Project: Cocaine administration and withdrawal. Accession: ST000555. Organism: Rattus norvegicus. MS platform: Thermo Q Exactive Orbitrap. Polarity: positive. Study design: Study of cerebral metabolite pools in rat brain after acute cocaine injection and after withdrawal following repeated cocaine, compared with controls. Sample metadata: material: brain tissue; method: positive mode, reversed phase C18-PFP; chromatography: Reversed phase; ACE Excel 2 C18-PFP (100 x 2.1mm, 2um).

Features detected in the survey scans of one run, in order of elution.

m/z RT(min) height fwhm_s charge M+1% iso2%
503.8 0.61 4.1e4 5 - - -
589.8 0.61 3.9e4 3 - - -
898.4 0.61 3.8e4 4 - - -
886.5 0.61 3.5e4 4 - - -
743.8 0.61 3.5e4 6 - - -
344.8 0.61 3.4e4 3 - - -
460.8 0.61 3.4e4 5 - - -
771.6 0.61 3.3e4 2 - - -
998.4 0.61 3.0e4 2 - - -
578.7 0.62 1.4e5 3 1 27 -
562.6 0.62 1.3e5 2 - - -
243.0 0.62 1.2e5 2 - - -
410.8 0.62 1.2e5 2 - - -
478.8 0.62 1.1e5 3 - - -
109.0 0.62 8.9e4 3 - - -
662.7 0.62 8.1e4 3 1 61 -
374.9 0.62 7.4e4 2 - - -
798.4 0.62 7.2e4 3 1 60 -
394.8 0.62 6.3e4 2 - - -
782.5 0.62 6.2e4 2 - - -
310.8 0.62 6.0e4 3 - - -
664.6 0.62 5.5e4 3 - - -
458.8 0.62 5.5e4 3 - - -
587.8 0.62 5.3e4 2 - - -
882.4 0.62 5.1e4 3 1 54 -
766.6 0.62 4.9e4 3 - - -
994.8 0.62 4.7e4 2 - - -
571.7 0.62 4.7e4 2 - - -
866.3 0.62 4.6e4 4 - - -
991.9 0.62 4.6e4 4 - - -
564.7 0.62 4.6e4 2 1 53 -
877.8 0.62 4.4e4 3 1 84 -
942.8 0.62 4.1e4 2 - - -
435.9 0.62 4.1e4 3 - - -
717.5 0.62 3.7e4 4 - - -
378.8 0.62 3.5e4 2 - - -
739.9 0.62 3.1e4 5 - - -
543.0 0.62 3.0e4 6 - - -
290.9 0.63 1.5e5 3 - - -
426.7 0.63 1.5e5 2 - - -
